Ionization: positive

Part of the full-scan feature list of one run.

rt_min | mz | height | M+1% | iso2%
15.02 | 142.989 | 3.2e1 | - | -
15.02 | 608.593 | 2.8e1 | - | -
15.02 | 103.957 | 1.4e1 | - | -
15.02 | 559.479 | 1.1e1 | - | -
15.02 | 187.983 | 1.0e1 | - | -
15.03 | 245.877 | 4.0e1 | - | -
15.03 | 566.566 | 2.8e1 | - | -
15.03 | 536.508 | 2.6e1 | - | -
15.03 | 182.189 | 1.9e1 | - | -
15.03 | 676.662 | 1.4e1 | - | -
15.04 | 610.612 | 2.7e1 | - | -
15.04 | 468.269 | 1.4e1 | - | -
15.04 | 172.987 | 8.1e0 | - | -
15.04 | 117.959 | 3.4e1 | - | -
15.04 | 274.897 | 7.1e0 | - | -
15.05 | 165.988 | 4.4e1 | - | -
15.05 | 579.544 | 1.7e1 | - | -
15.05 | 466.420 | 1.3e1 | - | -
15.06 | 508.485 | 3.3e1 | - | -
15.06 | 660.637 | 1.7e1 | - | -
15.06 | 637.638 | 1.4e1 | - | -
15.07 | 284.914 | 4.9e1 | - | -
15.07 | 510.499 | 3.6e1 | - | -
15.07 | 449.258 | 2.6e1 | - | -
15.07 | 560.513 | 2.0e1 | - | -
15.07 | 662.640 | 1.7e1 | - | -
15.07 | 137.959 | 1.6e1 | - | -
15.07 | 700.672 | 1.1e1 | - | -
15.08 | 144.979 | 3.6e1 | - | -
15.08 | 485.280 | 2.8e1 | - | -
15.08 | 633.601 | 1.3e1 | - | -
15.09 | 284.906 | 4.7e1 | - | -
15.09 | 314.278 | 3.5e1 | - | -
15.09 | 568.571 | 2.1e1 | - | -
15.09 | 509.476 | 1.4e1 | - | -
15.09 | 720.726 | 8.3e0 | - | -
15.09 | 505.447 | 8.1e0 | - | -
15.09 | 552.538 | 3.1e1 | - | -
15.09 | 564.545 | 3.0e1 | - | -
15.09 | 304.975 | 1.6e1 | - | -
15.09 | 642.582 | 1.5e1 | - | -
15.10 | 182.962 | 5.3e1 | - | -
15.10 | 256.912 | 1.7e1 | - | -
15.10 | 570.595 | 1.5e1 | - | -
15.11 | 524.501 | 3.4e1 | - | -
15.11 | 578.545 | 2.7e1 | - | -
15.11 | 532.486 | 2.5e1 | - | -
15.11 | 619.575 | 1.9e1 | - | -
15.11 | 927.238 | 1.7e1 | - | -
15.11 | 457.335 | 1.4e1 | - | -
15.12 | 809.363 | 1.5e1 | - | -
15.12 | 285.916 | 1.3e1 | - | -
15.13 | 510.489 | 4.2e1 | - | -
15.13 | 101.008 | 3.5e1 | - | -
15.13 | 648.640 | 2.7e1 | - | -
15.13 | 313.907 | 2.4e1 | - | -
15.13 | 244.891 | 2.2e1 | - | -
15.13 | 539.197 | 2.2e1 | - | -
15.13 | 579.556 | 1.7e1 | - | -
15.13 | 659.618 | 1.3e1 | - | -
15.13 | 582.210 | 1.3e1 | - | -
15.14 | 186.980 | 5.8e1 | - | -
15.14 | 566.556 | 3.8e1 | - | -
15.14 | 543.198 | 3.1e1 | - | -
15.14 | 620.599 | 2.9e1 | - | -
15.14 | 548.522 | 2.9e1 | - | -
15.14 | 588.553 | 2.5e1 | - | -
15.14 | 644.598 | 1.9e1 | - | -
15.14 | 109.517 | 8.1e0 | - | -
15.15 | 223.987 | 4.5e1 | - | -
15.15 | 142.992 | 4.1e1 | - | -
15.15 | 534.495 | 2.9e1 | - | -
15.15 | 506.466 | 2.1e1 | - | -
15.15 | 551.531 | 1.6e1 | - | -
15.15 | 452.392 | 1.3e1 | - | -
15.15 | 401.281 | 1.2e1 | - | -
15.15 | 528.534 | 9.1e0 | - | -
15.15 | 145.956 | 4.9e1 | - | -
15.15 | 284.912 | 4.8e1 | - | -
15.15 | 138.980 | 3.5e1 | - | -
15.15 | 114.015 | 2.9e1 | - | -
15.15 | 556.575 | 1.3e1 | - | -
15.16 | 538.521 | 3.5e1 | - | -
15.16 | 485.271 | 3.3e1 | - | -
15.16 | 632.585 | 2.9e1 | - | -
15.16 | 662.635 | 2.8e1 | - | -
15.16 | 302.975 | 2.2e1 | - | -
15.16 | 602.558 | 2.2e1 | - | -
15.16 | 687.116 | 1.3e1 | - | -
15.16 | 535.492 | 1.2e1 | - | -
15.16 | 302.902 | 1.1e1 | - | -
15.17 | 101.010 | 4.1e1 | - | -
15.17 | 634.624 | 2.7e1 | - | -
15.17 | 638.631 | 2.5e1 | - | -
15.17 | 494.797 | 2.4e1 | - | -
15.17 | 619.595 | 2.0e1 | - | -
15.18 | 550.514 | 3.7e1 | - | -
15.18 | 508.480 | 3.2e1 | - | -
15.18 | 468.441 | 1.9e1 | - | -
15.18 | 678.678 | 1.7e1 | - | -
15.18 | 629.577 | 1.2e1 | - | -
15.19 | 496.483 | 2.6e1 | - | -
15.19 | 616.557 | 2.3e1 | - | -
15.19 | 182.191 | 2.2e1 | - | -
15.19 | 581.208 | 1.1e1 | - | -
15.20 | 338.339 | 2.9e1 | - | -
15.20 | 595.585 | 2.1e1 | - | -
15.20 | 684.634 | 1.9e1 | - | -
15.20 | 663.658 | 1.4e1 | - | -
15.20 | 110.018 | 3.1e1 | - | -
15.20 | 540.544 | 2.7e1 | - | -
15.20 | 539.538 | 1.8e1 | - | -
15.21 | 580.566 | 3.2e1 | - | -
15.21 | 588.542 | 2.4e1 | - | -
15.21 | 286.905 | 2.2e1 | - | -
15.21 | 720.738 | 8.1e0 | - | -
15.22 | 606.588 | 4.1e1 | - | -
15.22 | 453.785 | 3.9e1 | - | -
15.22 | 594.588 | 3.6e1 | - | -
15.22 | 526.535 | 2.6e1 | - | -
15.22 | 574.521 | 2.4e1 | - | -
15.22 | 535.505 | 1.4e1 | - | -
15.23 | 284.908 | 4.4e1 | - | -
15.23 | 524.507 | 3.5e1 | - | -
15.23 | 548.509 | 3.0e1 | - | -
15.23 | 543.187 | 2.9e1 | - | -
15.23 | 554.544 | 2.7e1 | - | -
15.23 | 647.632 | 2.0e1 | - | -
15.23 | 113.518 | 1.5e1 | - | -
15.23 | 541.546 | 1.4e1 | - | -
15.23 | 207.018 | 1.3e1 | - | -
15.23 | 706.681 | 1.2e1 | - | -
15.24 | 620.589 | 3.4e1 | - | -
15.24 | 338.344 | 3.4e1 | - | -
15.24 | 550.532 | 3.3e1 | - | -
15.24 | 506.457 | 1.6e1 | - | -
15.24 | 586.531 | 1.5e1 | - | -
15.24 | 357.252 | 1.2e1 | - | -
15.24 | 587.518 | 1.2e1 | - | -
15.24 | 447.246 | 9.1e0 | - | -
15.25 | 144.982 | 5.3e1 | - | -
15.25 | 614.566 | 2.6e1 | - | -
15.25 | 530.338 | 1.1e1 | - | -
15.26 | 508.265 | 3.8e1 | - | -
15.26 | 522.488 | 3.6e1 | - | -
15.26 | 562.518 | 3.5e1 | - | -
15.26 | 551.515 | 2.3e1 | - | -
15.26 | 694.664 | 2.2e1 | - | -
15.26 | 103.958 | 1.9e1 | - | -
15.26 | 927.227 | 1.8e1 | - | -
15.26 | 660.619 | 1.8e1 | - | -
15.26 | 302.967 | 1.6e1 | - | -
15.26 | 574.529 | 3.0e1 | - | -
15.26 | 632.595 | 2.0e1 | - | -
15.26 | 630.603 | 1.9e1 | - | -
15.26 | 472.483 | 1.1e1 | - | -
15.27 | 526.521 | 2.7e1 | - | -
15.27 | 494.811 | 1.8e1 | - | -
15.27 | 113.964 | 1.8e1 | - | -
15.27 | 102.506 | 1.4e1 | - | -
15.28 | 508.485 | 3.1e1 | - | -
15.28 | 650.650 | 2.6e1 | - | -
15.28 | 100.957 | 2.4e1 | - | -
15.28 | 413.261 | 1.6e1 | - | -
15.28 | 523.234 | 1.5e1 | - | -
15.28 | 535.490 | 1.4e1 | - | -
15.28 | 499.514 | 1.0e1 | - | -
15.29 | 634.608 | 3.0e1 | - | -
15.29 | 482.457 | 2.4e1 | - | -
15.29 | 520.481 | 2.3e1 | - | -
15.29 | 617.543 | 1.5e1 | - | -
15.30 | 623.624 | 2.4e1 | - | -
15.30 | 569.568 | 2.1e1 | - | -
15.30 | 313.907 | 1.9e1 | - | -
15.30 | 541.553 | 1.3e1 | - | -
15.30 | 111.279 | 1.3e1 | - | -
15.31 | 524.514 | 3.8e1 | - | -
15.31 | 522.503 | 3.8e1 | - | -
15.31 | 635.632 | 2.4e1 | - | -
15.31 | 676.654 | 2.2e1 | - | -
15.31 | 245.882 | 4.4e1 | - | -
15.31 | 548.508 | 3.5e1 | - | -
15.31 | 146.981 | 3.2e1 | - | -
15.31 | 532.470 | 2.2e1 | - | -
15.31 | 112.084 | 1.5e1 | - | -
15.31 | 147.945 | 1.1e1 | - | -
15.32 | 101.508 | 4.7e1 | - | -
15.32 | 590.557 | 3.7e1 | - | -
15.32 | 453.780 | 3.6e1 | - | -
15.32 | 596.598 | 3.4e1 | - | -
15.32 | 520.489 | 2.8e1 | - | -
15.32 | 518.474 | 1.7e1 | - | -
15.33 | 186.981 | 5.5e1 | - | -
15.33 | 589.229 | 2.6e1 | - | -
15.33 | 582.208 | 2.6e1 | - | -
15.33 | 182.188 | 2.3e1 | - | -
15.33 | 631.584 | 1.5e1 | - | -
15.34 | 156.992 | 2.5e1 | - | -
15.34 | 470.468 | 1.5e1 | - | -
15.34 | 663.447 | 1.4e1 | - | -
15.34 | 137.963 | 1.3e1 | - | -
15.34 | 336.318 | 1.0e1 | - | -
15.35 | 223.989 | 5.0e1 | - | -
15.35 | 540.532 | 3.6e1 | - | -
15.35 | 508.268 | 2.8e1 | - | -
15.35 | 715.182 | 1.7e1 | - | -
15.35 | 492.457 | 1.6e1 | - | -
15.36 | 610.610 | 3.5e1 | - | -
15.36 | 634.618 | 3.5e1 | - | -
15.36 | 522.493 | 3.3e1 | - | -
15.36 | 100.960 | 2.5e1 | - | -
15.36 | 549.489 | 1.9e1 | - | -
15.36 | 595.275 | 1.7e1 | - | -
15.36 | 704.681 | 1.7e1 | - | -
15.36 | 712.657 | 9.1e0 | - | -
15.37 | 594.262 | 5.8e1 | - | -
15.37 | 536.512 | 4.6e1 | - | -
15.37 | 284.911 | 3.9e1 | - | -
15.37 | 117.963 | 3.3e1 | - | -
15.37 | 648.641 | 3.1e1 | - | -
15.37 | 670.606 | 2.3e1 | - | -
15.37 | 593.576 | 2.2e1 | - | -
15.37 | 686.635 | 1.8e1 | - | -
15.37 | 617.408 | 1.8e1 | - | -
15.37 | 746.731 | 1.0e1 | - | -
15.37 | 580.571 | 4.6e1 | - | -
15.37 | 553.544 | 2.6e1 | - | -
15.37 | 575.524 | 2.2e1 | - | -
15.37 | 619.579 | 1.7e1 | - | -
15.37 | 928.209 | 1.5e1 | - | -
15.37 | 217.101 | 1.0e1 | - | -
15.37 | 395.215 | 7.6e0 | - | -
15.38 | 138.978 | 3.7e1 | - | -
15.38 | 652.644 | 2.4e1 | - | -
15.38 | 927.236 | 2.3e1 | - | -
15.38 | 485.284 | 1.8e1 | - | -
15.38 | 504.437 | 1.6e1 | - | -
15.38 | 584.600 | 1.4e1 | - | -
15.38 | 528.538 | 1.4e1 | - | -
15.38 | 527.524 | 1.2e1 | - | -
15.38 | 701.651 | 9.1e0 | - | -
15.39 | 144.983 | 5.8e1 | - | -
15.39 | 576.546 | 4.1e1 | - | -
15.39 | 620.602 | 3.9e1 | - | -
15.39 | 634.624 | 3.5e1 | - | -
15.39 | 142.992 | 3.3e1 | - | -
15.39 | 596.607 | 3.1e1 | - | -
15.39 | 512.511 | 2.9e1 | - | -
15.39 | 617.574 | 1.9e1 | - | -
15.39 | 140.960 | 1.6e1 | - | -
15.39 | 102.129 | 1.4e1 | - | -
15.40 | 650.645 | 3.3e1 | - | -
15.40 | 644.598 | 2.7e1 | - | -
15.40 | 616.559 | 2.5e1 | - | -
15.40 | 113.967 | 1.2e1 | - | -
15.41 | 590.563 | 5.3e1 | - | -
15.41 | 562.526 | 4.1e1 | - | -
15.41 | 338.341 | 3.7e1 | - | -
15.41 | 592.578 | 3.5e1 | - | -
15.41 | 112.087 | 1.5e1 | - | -
15.42 | 578.554 | 4.7e1 | - | -
15.42 | 602.561 | 3.6e1 | - | -
15.42 | 678.671 | 2.1e1 | - | -
15.42 | 625.627 | 1.8e1 | - | -
15.42 | 507.470 | 1.3e1 | - | -
15.42 | 136.023 | 1.2e1 | - | -
15.42 | 538.529 | 5.4e1 | - | -
15.42 | 610.622 | 3.8e1 | - | -
15.42 | 520.482 | 2.6e1 | - | -
15.42 | 494.816 | 2.3e1 | - | -
15.42 | 110.020 | 1.7e1 | - | -
15.42 | 513.523 | 1.3e1 | - | -
15.43 | 594.588 | 4.0e1 | - | -
15.43 | 574.523 | 3.7e1 | - | -
15.43 | 646.629 | 3.0e1 | - | -
15.43 | 286.907 | 1.9e1 | - | -
15.43 | 495.469 | 1.3e1 | - | -
15.43 | 185.982 | 1.2e1 | - | -
15.44 | 560.510 | 3.2e1 | - | -
15.44 | 649.636 | 3.1e1 | - | -
15.44 | 702.680 | 2.3e1 | - | -
15.44 | 185.988 | 1.6e1 | - | -
15.44 | 719.702 | 1.4e1 | - | -
15.44 | 707.698 | 1.3e1 | - | -
15.45 | 552.537 | 5.7e1 | - | -
15.45 | 564.540 | 4.8e1 | - | -
15.45 | 554.547 | 4.1e1 | - | -
15.45 | 622.611 | 3.5e1 | - | -
15.45 | 665.663 | 2.3e1 | - | -
15.45 | 339.345 | 1.2e1 | - | -
15.46 | 634.614 | 4.3e1 | 59 | -
15.46 | 522.497 | 4.3e1 | - | -
15.46 | 510.486 | 3.6e1 | - | -
15.46 | 537.507 | 2.9e1 | - | -
15.46 | 551.533 | 2.7e1 | - | -
15.46 | 506.461 | 1.9e1 | - | -
15.46 | 556.595 | 1.6e1 | - | -
15.46 | 500.517 | 1.0e1 | - | -
15.47 | 568.572 | 4.0e1 | - | -
15.47 | 586.528 | 2.6e1 | - | -
15.47 | 506.470 | 1.8e1 | - | -
15.47 | 449.264 | 1.5e1 | - | -
15.47 | 102.136 | 9.1e0 | - | -
15.48 | 144.983 | 5.7e1 | - | -
15.48 | 524.511 | 5.2e1 | - | -
15.48 | 608.602 | 4.7e1 | - | -
15.48 | 618.590 | 4.4e1 | - | -
15.48 | 630.594 | 3.1e1 | - | -
15.48 | 142.988 | 2.9e1 | - | -
15.48 | 572.500 | 2.5e1 | - | -
15.48 | 587.514 | 1.6e1 | - | -
15.48 | 492.442 | 1.6e1 | - | -
15.48 | 528.553 | 1.1e1 | - | -
15.48 | 369.312 | 8.5e0 | - | -
15.48 | 590.555 | 5.1e1 | - | -
15.48 | 620.590 | 3.9e1 | - | -
15.48 | 621.602 | 2.9e1 | - | -
15.48 | 644.607 | 2.7e1 | - | -
15.48 | 561.507 | 2.1e1 | - | -
15.49 | 186.981 | 5.2e1 | - | -
15.49 | 245.882 | 3.9e1 | - | -
15.49 | 574.539 | 3.6e1 | - | -
15.49 | 534.496 | 3.6e1 | - | -
15.49 | 633.596 | 2.7e1 | - | -
15.49 | 523.493 | 2.3e1 | - | -
15.49 | 136.019 | 1.4e1 | - | -
15.49 | 585.498 | 9.6e0 | - | -
15.50 | 606.583 | 4.7e1 | - | -
15.50 | 526.524 | 4.1e1 | - | -
15.50 | 662.645 | 3.0e1 | - | -
15.50 | 674.635 | 1.9e1 | - | -
15.50 | 101.965 | 1.0e1 | - | -
15.51 | 566.559 | 5.2e1 | - | -
15.51 | 313.266 | 4.1e1 | - | -
15.51 | 616.574 | 3.4e1 | - | -
15.51 | 512.514 | 3.0e1 | - | -
15.51 | 156.993 | 1.2e1 | - | -
15.51 | 715.691 | 1.0e1 | - | -
15.52 | 622.622 | 4.2e1 | - | -
15.52 | 628.569 | 2.5e1 | - | -
15.52 | 553.553 | 2.4e1 | - | -
15.52 | 535.502 | 2.1e1 | - | -
15.52 | 519.455 | 1.4e1 | - | -
15.52 | 228.194 | 1.1e1 | - | -
15.52 | 158.986 | 8.8e0 | - | -
15.52 | 406.344 | 8.7e0 | - | -
15.53 | 646.606 | 3.7e1 | - | -
15.53 | 674.659 | 3.2e1 | - | -
15.53 | 637.633 | 2.5e1 | - | -
15.53 | 692.680 | 2.4e1 | - | -
15.53 | 635.627 | 2.3e1 | - | -
15.53 | 114.017 | 2.2e1 | - | -
15.53 | 720.739 | 1.3e1 | - | -
15.53 | 533.467 | 1.6e1 | - | -
15.53 | 399.311 | 1.3e1 | - | -
15.54 | 494.468 | 2.2e1 | - | -
15.54 | 689.646 | 1.5e1 | - | -
15.55 | 592.568 | 4.9e1 | 60 | -
15.55 | 596.601 | 3.3e1 | - | -
15.55 | 117.959 | 2.0e1 | - | -
15.55 | 631.587 | 1.9e1 | - | -
15.55 | 569.580 | 1.8e1 | - | -
15.55 | 667.599 | 8.1e0 | - | -
15.56 | 638.629 | 3.4e1 | - | -
15.56 | 664.661 | 3.1e1 | - | -
15.56 | 549.506 | 2.3e1 | - | -
15.56 | 651.645 | 2.1e1 | - | -
15.57 | 564.540 | 5.3e1 | - | -
15.57 | 635.615 | 3.2e1 | - | -
15.57 | 138.978 | 2.8e1 | - | -
15.57 | 506.465 | 2.4e1 | - | -
15.57 | 498.500 | 2.3e1 | - | -
15.57 | 559.494 | 1.6e1 | - | -
15.57 | 680.697 | 1.4e1 | - | -
15.58 | 566.562 | 5.5e1 | - | -
15.58 | 580.575 | 4.9e1 | - | -
15.58 | 604.572 | 3.8e1 | - | -
15.58 | 624.625 | 3.4e1 | - | -
15.58 | 101.507 | 3.3e1 | - | -
15.58 | 563.531 | 2.5e1 | - | -
15.58 | 629.572 | 2.0e1 | - | -
15.58 | 542.563 | 1.7e1 | - | -
15.59 | 593.558 | 3.3e1 | - | -
15.59 | 544.484 | 2.0e1 | - | -
15.59 | 590.561 | 5.8e1 | - | -
15.59 | 146.981 | 3.5e1 | - | -
15.59 | 453.777 | 3.1e1 | - | -
15.59 | 537.516 | 2.6e1 | - | -
15.59 | 512.498 | 2.5e1 | - | -
15.59 | 718.703 | 2.5e1 | - | -
15.59 | 713.666 | 1.0e1 | - | -
15.60 | 568.575 | 4.7e1 | - | -
15.60 | 610.608 | 4.6e1 | - | -
15.60 | 648.632 | 4.4e1 | - | -
15.60 | 690.673 | 3.1e1 | - | -
15.60 | 589.531 | 2.4e1 | - | -
15.60 | 676.670 | 2.4e1 | - | -
15.60 | 167.987 | 1.4e1 | - | -
15.60 | 136.028 | 1.3e1 | - | -
15.60 | 156.987 | 1.0e1 | - | -
